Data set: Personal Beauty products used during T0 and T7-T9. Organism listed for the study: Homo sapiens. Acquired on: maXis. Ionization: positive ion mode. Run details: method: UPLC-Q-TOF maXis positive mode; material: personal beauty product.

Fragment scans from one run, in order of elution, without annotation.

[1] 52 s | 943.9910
180.887 <11>  322.220 <12>  381.147 <5>  436.939 <15>  541.821 <16>  632.691 <21>  665.078 <16>  674.896 <21>  717.106 <16>  769.367 <26>  814.221 <16>  923.913 <7>  942.392 <9>  943.999 <100>

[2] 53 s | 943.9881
287.998 <3>  293.169 <25>  340.035 <20>  441.137 <28>  541.687 <20>  589.046 <6>  597.768 <28>  616.040 <20>  709.853 <16>  735.865 <16>  739.710 <21>  742.178 <28>  784.004 <10>  870.492 <13>  876.933 <11>  887.129 <20>  930.480 <21>  939.958 <13>  943.992 <100>

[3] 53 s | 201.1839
112.122 <48>  115.977 <67>  117.082 <15>  128.949 <71>  129.075 <100>  150.093 <84>  159.966 <54>  161.945 <89>  177.976 <55>  179.129 <85>

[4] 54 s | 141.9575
82.025 <57>  83.023 <100>  106.991 <35>  111.038 <25>  120.033 <57>  121.922 <32>  131.970 <28>

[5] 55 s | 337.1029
89.068 <83>  126.052 <44>  158.088 <61>  197.948 <32>  217.979 <7>  219.051 <35>  221.021 <65>  249.149 <49>  251.899 <81>  291.132 <59>  294.914 <53>  310.677 <30>  314.145 <100>  315.147 <49>  332.144 <50>  334.747 <15>

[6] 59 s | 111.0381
79.016 <59>  86.999 <73>  88.007 <100>  92.977 <18>  97.030 <68>  100.978 <21>

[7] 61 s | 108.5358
97.511 <24>  98.018 <20>  98.511 <100>  100.008 <18>

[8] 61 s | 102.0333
79.017 <38>  84.957 <42>  88.022 <100>  97.029 <54>  100.026 <41>

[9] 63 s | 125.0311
89.965 <45>  106.939 <27>  106.989 <52>  125.028 <100>

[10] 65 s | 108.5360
87.003 <98>  96.011 <29>  97.028 <100>

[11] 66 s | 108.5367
87.081 <10>  90.950 <11>  91.189 <15>  92.263 <9>  98.511 <100>

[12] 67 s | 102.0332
75.045 <27>  79.018 <56>  83.939 <44>  84.959 <41>  85.025 <32>  85.045 <34>  88.024 <100>  97.029 <58>  100.036 <51>

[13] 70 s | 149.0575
113.961 <49>  114.094 <66>  126.052 <100>  131.929 <41>  132.000 <23>

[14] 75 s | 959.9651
475.906 <48>  483.155 <30>  547.994 <15>  595.709 <32>  654.818 <42>  737.430 <5>  955.621 <37>  957.570 <27>  957.976 <24>  959.960 <100>

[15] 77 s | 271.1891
131.111 <35>  199.115 <32>  200.197 <20>  224.215 <33>  229.247 <30>  230.215 <42>  246.055 <19>  247.216 <26>  255.172 <36>  260.156 <24>  269.222 <25>  271.190 <100>

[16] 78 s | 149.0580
81.066 <56>  88.074 <60>  88.954 <75>  114.041 <81>  116.968 <40>  118.024 <54>  121.032 <75>  126.148 <82>  132.009 <65>  132.103 <100>

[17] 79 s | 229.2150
105.034 <58>  116.968 <71>  141.988 <51>  143.961 <54>  146.960 <75>  151.045 <87>  163.940 <38>  168.144 <64>  173.156 <96>  175.118 <65>  183.083 <99>  187.015 <100>  211.161 <74>  216.075 <77>  229.217 <99>

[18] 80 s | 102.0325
76.511 <38>  79.017 <46>  81.570 <17>  88.024 <100>  90.527 <48>  97.026 <20>  97.534 <30>  99.530 <73>

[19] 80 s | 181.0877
88.933 <28>  97.969 <35>  97.992 <28>  113.961 <33>  130.977 <22>  136.067 <22>  141.959 <43>  154.045 <24>  157.970 <47>  159.968 <100>  161.064 <10>  163.025 <20>  167.976 <27>

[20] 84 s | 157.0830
97.971 <18>  97.992 <24>  125.003 <26>  139.977 <17>  147.054 <29>  157.083 <100>

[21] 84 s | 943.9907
125.030 <22>  449.937 <26>  488.821 <11>  491.855 <18>  642.903 <20>  678.299 <13>  688.955 <19>  764.885 <16>  786.467 <22>  789.844 <21>  793.653 <15>  800.084 <8>  823.237 <9>  897.498 <15>  899.584 <21>  902.968 <27>  903.111 <5>  943.991 <100>

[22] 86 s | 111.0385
88.023 <46>  96.009 <100>  100.099 <32>  106.030 <40>

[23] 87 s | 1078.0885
157.050 <11>  157.082 <100>  158.092 <19>  159.082 <17>  172.153 <13>  233.077 <16>  377.794 <13>  469.927 <14>  511.328 <7>  624.626 <11>  707.905 <17>  862.919 <5>  920.092 <11>  951.692 <12>  965.479 <9>  996.003 <12>  1021.887 <7>

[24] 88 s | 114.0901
90.025 <20>  90.056 <9>  114.091 <100>

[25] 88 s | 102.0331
79.016 <100>  85.030 <36>  87.996 <29>  88.024 <100>  97.030 <87>  100.034 <45>

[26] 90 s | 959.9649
240.884 <33>  309.382 <11>  420.014 <33>  478.042 <23>  557.932 <38>  717.937 <15>  723.867 <37>  756.293 <18>  801.929 <18>  805.745 <20>  829.163 <18>  840.738 <21>  888.024 <37>  915.971 <27>  958.007 <35>  959.969 <100>

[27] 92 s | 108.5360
87.009 <19>  89.508 <26>  90.946 <25>  97.509 <28>  98.512 <100>

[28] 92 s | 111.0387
79.017 <89>  87.002 <100>  88.024 <64>  96.009 <95>  99.010 <57>  100.122 <28>  106.016 <15>  106.033 <64>  109.020 <30>  109.034 <19>

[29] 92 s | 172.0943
84.959 <48>  97.984 <36>  111.078 <23>  114.092 <36>  132.005 <83>  155.100 <39>  172.091 <100>

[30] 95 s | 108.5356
96.011 <74>  106.031 <100>

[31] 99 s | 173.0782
109.098 <38>  114.088 <85>  151.027 <10>  173.078 <100>

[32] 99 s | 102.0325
79.016 <36>  84.959 <53>  88.024 <63>  97.028 <100>

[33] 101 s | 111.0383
79.021 <54>  87.003 <96>  88.025 <100>  95.045 <32>  99.012 <47>  109.055 <14>

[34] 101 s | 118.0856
99.940 <3>  100.020 <12>  118.084 <100>

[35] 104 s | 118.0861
115.477 <16>  118.086 <100>

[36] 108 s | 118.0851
116.968 <24>  118.087 <100>

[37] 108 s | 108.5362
90.947 <83>  98.014 <61>  98.917 <17>  107.023 <100>

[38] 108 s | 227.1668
83.085 <54>  90.971 <40>  123.117 <79>  149.064 <49>  149.130 <60>  150.130 <53>  153.133 <95>  177.002 <41>  181.047 <37>  181.950 <55>  191.119 <60>  206.011 <63>  209.151 <100>

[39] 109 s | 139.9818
79.955 <34>  80.939 <8>  82.027 <41>  84.961 <30>  95.047 <29>  102.020 <27>  102.966 <24>  113.963 <50>  120.982 <35>  139.981 <100>

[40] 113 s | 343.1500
163.078 <100>  214.922 <37>  239.137 <31>  275.151 <40>  279.047 <5>  281.116 <28>  284.054 <43>  297.024 <5>  299.139 <46>  302.165 <37>  304.117 <28>  322.134 <41>  335.184 <29>  341.253 <28>  341.337 <40>

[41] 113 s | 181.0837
97.988 <44>  109.100 <12>  113.961 <100>  115.979 <36>  119.972 <42>  140.959 <42>  141.955 <96>  157.978 <48>  158.976 <51>  159.965 <49>  163.960 <43>  177.974 <31>  181.085 <38>

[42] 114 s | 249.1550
82.919 <21>  110.099 <22>  203.025 <23>  225.930 <29>  232.080 <28>  249.153 <100>

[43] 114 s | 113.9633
78.970 <78>  113.967 <100>

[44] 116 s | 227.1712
100.110 <100>  127.081 <59>  133.099 <53>  151.039 <53>  151.076 <34>  180.027 <32>  187.826 <49>  191.171 <57>  202.997 <38>  209.159 <54>  209.187 <40>  227.172 <36>

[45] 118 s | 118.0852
118.084 <100>  118.126 <42>

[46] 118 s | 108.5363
87.007 <100>  89.960 <53>

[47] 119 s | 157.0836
121.067 <30>  130.014 <52>  139.033 <44>  139.108 <26>  154.843 <8>  157.081 <100>

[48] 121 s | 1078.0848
119.863 <31>  157.083 <100>  157.107 <8>  158.085 <36>  158.105 <22>  159.087 <26>  295.027 <12>  483.063 <16>  575.132 <13>  606.495 <29>  610.787 <31>  611.937 <18>  719.419 <12>  809.932 <14>  841.441 <31>  896.302 <7>  922.010 <18>  944.010 <33>  1005.935 <19>  1007.095 <21>  1017.411 <14>

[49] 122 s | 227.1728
83.085 <29>  97.064 <37>  100.111 <100>  103.075 <33>  121.067 <32>  123.945 <29>  151.042 <32>  204.968 <45>  209.173 <29>  210.163 <31>  211.092 <29>  227.175 <67>

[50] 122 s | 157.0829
97.099 <25>  110.956 <21>  117.955 <15>  141.087 <12>  157.085 <100>

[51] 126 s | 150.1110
104.009 <27>  111.974 <3>  122.883 <10>  128.022 <26>  131.927 <24>  150.115 <100>

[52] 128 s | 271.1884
149.130 <20>  150.110 <50>  167.101 <24>  199.113 <50>  211.058 <31>  213.136 <51>  216.888 <35>  229.070 <30>  229.217 <33>  230.218 <25>  245.877 <10>  247.226 <42>  254.997 <39>  265.128 <30>  271.192 <100>

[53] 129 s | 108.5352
87.020 <50>  95.010 <45>  98.510 <100>  98.878 <13>

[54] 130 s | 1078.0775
154.091 <17>  155.993 <27>  157.083 <100>  256.071 <16>  492.886 <16>  541.960 <14>  601.862 <14>  602.052 <19>  616.069 <19>  627.057 <14>  662.947 <12>  683.029 <18>  733.990 <19>  797.095 <11>  906.411 <21>  917.313 <11>  922.029 <17>  938.563 <10>  943.808 <9>  975.822 <11>  983.905 <16>  1017.480 <16>

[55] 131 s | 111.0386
77.999 <40>  79.016 <11>  83.053 <13>  87.003 <100>  88.021 <16>  96.009 <26>  97.027 <37>  99.012 <89>

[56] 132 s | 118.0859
116.966 <20>  117.967 <23>  118.086 <100>  118.121 <12>

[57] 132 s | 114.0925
113.020 <31>  114.089 <100>  114.100 <58>  114.103 <32>

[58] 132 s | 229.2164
105.034 <30>  116.069 <17>  137.010 <26>  151.041 <100>  154.131 <32>  163.958 <25>  177.012 <25>  186.980 <20>  195.133 <25>  199.110 <25>  217.764 <36>  219.104 <18>  220.002 <23>  229.217 <59>

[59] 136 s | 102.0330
79.016 <41>  84.961 <30>  88.023 <100>  97.031 <65>

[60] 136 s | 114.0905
113.041 <22>  113.065 <34>  114.090 <100>

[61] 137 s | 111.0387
87.003 <79>  88.024 <100>  96.015 <94>  99.014 <78>

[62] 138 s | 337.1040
121.030 <19>  194.032 <35>  207.134 <20>  217.052 <17>  237.061 <19>  243.039 <15>  257.075 <29>  281.974 <22>  285.957 <13>  291.110 <26>  294.826 <24>  309.127 <24>  313.219 <20>  314.142 <22>  315.168 <19>  319.279 <18>  327.296 <19>  337.103 <100>

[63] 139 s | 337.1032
129.968 <27>  133.087 <22>  143.103 <18>  182.987 <35>  225.271 <14>  229.112 <31>  234.046 <23>  239.125 <18>  262.161 <27>  272.110 <21>  273.111 <17>  275.155 <21>  277.104 <23>  289.089 <15>  291.120 <28>  294.232 <16>  298.053 <20>  301.862 <13>  309.138 <27>  313.146 <18>  319.293 <23>  337.104 <100>
